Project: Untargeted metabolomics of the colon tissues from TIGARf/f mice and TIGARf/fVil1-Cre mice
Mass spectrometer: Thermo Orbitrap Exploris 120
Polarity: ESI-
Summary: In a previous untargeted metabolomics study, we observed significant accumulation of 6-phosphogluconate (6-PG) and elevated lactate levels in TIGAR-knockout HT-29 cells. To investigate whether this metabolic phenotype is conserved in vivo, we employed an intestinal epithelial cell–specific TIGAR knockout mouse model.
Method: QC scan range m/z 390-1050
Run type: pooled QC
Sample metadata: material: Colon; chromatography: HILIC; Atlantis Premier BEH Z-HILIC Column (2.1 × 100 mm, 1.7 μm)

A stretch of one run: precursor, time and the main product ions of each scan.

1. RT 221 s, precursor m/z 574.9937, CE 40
strong (>30%): 202.0788 203.0873 201.0712
medium (5-30%): 328.9853 59.0139 246.9828 141.0168

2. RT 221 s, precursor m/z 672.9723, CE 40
strong (>30%): 202.0788 203.0871 201.0716
medium (5-30%): 246.9820 59.0139 141.0166 328.9858
weak (<5%): 410.9869

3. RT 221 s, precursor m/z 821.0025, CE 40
strong (>30%): 203.0871 202.0788 201.0715
medium (5-30%): 246.9816 141.0171 410.9857 59.0140 328.9864 61.9885

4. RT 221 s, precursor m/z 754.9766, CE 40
strong (>30%): 203.0872 202.0788 201.0714
medium (5-30%): 246.9812 328.9838 141.0173 410.9890 59.0141
weak (<5%): 61.9884

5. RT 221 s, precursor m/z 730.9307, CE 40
strong (>30%): 203.0870 202.0788 201.0715
medium (5-30%): 222.9374 386.9415 116.9729 141.0172
weak (<5%): 59.0140

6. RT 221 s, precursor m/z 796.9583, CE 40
strong (>30%): 203.0874 202.0788 201.0719
weak (<5%): 222.9371

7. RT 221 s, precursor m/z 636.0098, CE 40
strong (>30%): 203.0872 202.0788 201.0719
medium (5-30%): 61.9885 143.9919
weak (<5%): 119.9472

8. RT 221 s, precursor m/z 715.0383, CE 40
strong (>30%): 202.0788 203.0874 201.0717
medium (5-30%): 59.0140 141.0174 222.9372 116.9733 386.9411
weak (<5%): 304.9404

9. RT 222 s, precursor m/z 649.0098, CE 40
strong (>30%): 203.0873 202.0788 201.0711
medium (5-30%): 141.0175 59.0140 222.9372 116.9732
weak (<5%): 386.9472 304.9420

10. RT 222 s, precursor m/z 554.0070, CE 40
strong (>30%): 202.0788 203.0870 201.0713
medium (5-30%): 61.9886

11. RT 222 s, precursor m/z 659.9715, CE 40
strong (>30%): 203.0869 202.0788 201.0711
medium (5-30%): 61.9884

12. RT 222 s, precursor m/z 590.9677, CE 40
strong (>30%): 203.0871 202.0788 201.0714
medium (5-30%): 59.0140 328.9860 246.9812 141.0172

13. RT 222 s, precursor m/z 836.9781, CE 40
strong (>30%): 202.0788 203.0869 201.0717
weak (<5%): 61.9882

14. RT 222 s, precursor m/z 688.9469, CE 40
strong (>30%): 203.0871 202.0788 201.0715
medium (5-30%): 328.9855 246.9813 141.0171 59.0139

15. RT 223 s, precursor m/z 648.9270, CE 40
strong (>30%): 202.0788 203.0874 201.0715
medium (5-30%): 141.0171 59.0139

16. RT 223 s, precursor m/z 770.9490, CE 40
strong (>30%): 203.0867 202.0788 201.0713
medium (5-30%): 246.9812

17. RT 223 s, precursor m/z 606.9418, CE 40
strong (>30%): 202.0788 203.0874 201.0712
medium (5-30%): 328.9861 246.9815
weak (<5%): 141.0170

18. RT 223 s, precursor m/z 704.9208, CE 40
strong (>30%): 202.0788 203.0870 201.0715
medium (5-30%): 141.0176 246.9816 59.0141 328.9850 410.9868

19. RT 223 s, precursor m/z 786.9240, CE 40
strong (>30%): 202.0788 203.0872 201.0712
medium (5-30%): 246.9814 59.0140 141.0170
weak (<5%): 328.9840

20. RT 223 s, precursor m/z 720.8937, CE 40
strong (>30%): 203.0872 202.0788 201.0717
medium (5-30%): 246.9813 141.0170 59.0140 328.9854
weak (<5%): 426.9604

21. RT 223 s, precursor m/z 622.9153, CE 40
strong (>30%): 202.0788 203.0874 201.0715
medium (5-30%): 59.0140 141.0176 328.9870 246.9830

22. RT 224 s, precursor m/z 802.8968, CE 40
strong (>30%): 202.0788 203.0869 201.0710
medium (5-30%): 141.0172 246.9824
weak (<5%): 59.0140

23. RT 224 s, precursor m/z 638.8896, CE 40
strong (>30%): 203.0873 202.0788 201.0714
medium (5-30%): 59.0139 344.9578 246.9821 141.0169 202.0555
weak (<5%): 262.9539

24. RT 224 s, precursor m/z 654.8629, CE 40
strong (>30%): 203.0872 202.0788 201.0717
medium (5-30%): 59.0139 262.9553 360.9335 141.0172

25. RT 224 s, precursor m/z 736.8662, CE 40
strong (>30%): 203.0870 202.0788 201.0713
medium (5-30%): 246.9813 141.0169 344.9584 59.0138 360.9321
weak (<5%): 262.9569

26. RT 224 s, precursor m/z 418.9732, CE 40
strong (>30%): 202.0788 203.0870 59.0139 201.0716
medium (5-30%): 141.0170
weak (<5%): 141.0041

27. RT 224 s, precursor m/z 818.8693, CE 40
strong (>30%): 203.0870 202.0788 201.0713
medium (5-30%): 59.0141 246.9825
weak (<5%): 141.0173

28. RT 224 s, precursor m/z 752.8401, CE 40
strong (>30%): 203.0871 202.0788 201.0717
medium (5-30%): 59.0139 360.9323 141.0173 262.9554 458.9100

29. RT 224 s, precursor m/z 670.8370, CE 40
strong (>30%): 202.0788 203.0872 59.0140 201.0718
medium (5-30%): 376.9073 141.0170 278.9279 156.9917

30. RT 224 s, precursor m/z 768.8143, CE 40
strong (>30%): 203.0871 202.0788 59.0139 201.0715 376.9057
medium (5-30%): 141.0171 278.9279 156.9913 474.8846

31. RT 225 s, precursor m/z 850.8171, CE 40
strong (>30%): 203.0869 202.0788 201.0716
medium (5-30%): 59.0138 141.0164 262.9548 360.9331 458.9098
weak (<5%): 376.9051 182.9897

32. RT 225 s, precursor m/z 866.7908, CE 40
strong (>30%): 203.0871 202.0788 201.0715
medium (5-30%): 59.0139 376.9042 278.9292 141.0174 474.8824 156.9909

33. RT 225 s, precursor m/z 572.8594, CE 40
strong (>30%): 203.0871 202.0788 59.0139 201.0712
medium (5-30%): 278.9297 141.0167 376.9045 202.0555
weak (<5%): 156.9907 203.0521

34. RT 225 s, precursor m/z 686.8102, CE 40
strong (>30%): 203.0868 202.0788 59.0139 201.0714
medium (5-30%): 392.8801 156.9909 294.9042

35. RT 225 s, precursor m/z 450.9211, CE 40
strong (>30%): 203.0872 202.0788 59.0139 201.0711
medium (5-30%): 156.9909
weak (<5%): 202.9779

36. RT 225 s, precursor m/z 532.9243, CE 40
strong (>30%): 202.0788 203.0868 201.0715
medium (5-30%): 59.0138 141.0170 202.1027

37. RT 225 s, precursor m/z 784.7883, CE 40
strong (>30%): 203.0869 202.0788 201.0714
medium (5-30%): 59.0139 392.8831 156.9911 294.9042
weak (<5%): 490.8600

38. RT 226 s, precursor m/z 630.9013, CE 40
strong (>30%): 202.0788 203.0872 201.0720
medium (5-30%): 59.0141 141.0175
weak (<5%): 116.9733

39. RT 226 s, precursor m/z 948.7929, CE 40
strong (>30%): 203.0871 202.0788 201.0714
medium (5-30%): 59.0141 141.0177 262.9561 458.9134
weak (<5%): 61.9885

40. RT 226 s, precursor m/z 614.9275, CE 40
strong (>30%): 203.0869 202.0788 201.0716
medium (5-30%): 59.0138 141.0177

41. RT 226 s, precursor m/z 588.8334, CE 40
strong (>30%): 203.0871 202.0788 201.0714
medium (5-30%): 59.0139 156.9908 294.9067
weak (<5%): 180.1277 201.0950

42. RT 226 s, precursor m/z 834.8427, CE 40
strong (>30%): 203.0873 202.0788 201.0718
medium (5-30%): 246.9822 141.0170 59.0141 442.9377 344.9584
weak (<5%): 262.9557

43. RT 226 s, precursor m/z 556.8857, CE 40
strong (>30%): 203.0870 202.0788 201.0715 59.0139
medium (5-30%): 262.9558 141.0165 202.0554
weak (<5%): 360.9333

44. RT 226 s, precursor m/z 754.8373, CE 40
strong (>30%): 202.0788 203.0871 201.0715
medium (5-30%): 59.0140 141.0171 262.9561 202.0555 360.9333
weak (<5%): 432.7631

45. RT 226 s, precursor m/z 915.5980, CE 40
strong (>30%): 203.0874 202.0788 201.0715
medium (5-30%): 59.0139
weak (<5%): 277.1814

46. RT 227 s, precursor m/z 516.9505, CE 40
strong (>30%): 203.0871 202.0788 201.0719
medium (5-30%): 141.0173 59.0140

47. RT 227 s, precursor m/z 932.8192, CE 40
strong (>30%): 203.0869 202.0788 201.0720
medium (5-30%): 59.0139 61.9886 246.9814
weak (<5%): 442.9328

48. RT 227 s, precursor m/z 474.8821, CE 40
strong (>30%): 203.0874 202.0788 201.0714
medium (5-30%): 59.0140 141.0170

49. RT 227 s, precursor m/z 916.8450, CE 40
strong (>30%): 203.0869 202.0788 201.0719
medium (5-30%): 59.0140 246.9827 141.0174 61.9884

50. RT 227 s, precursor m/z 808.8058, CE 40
strong (>30%): 203.0870 202.0788 201.0714
medium (5-30%): 59.0138

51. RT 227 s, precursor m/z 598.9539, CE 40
strong (>30%): 203.0872 202.0788 201.0717
medium (5-30%): 141.0177
weak (<5%): 59.0141
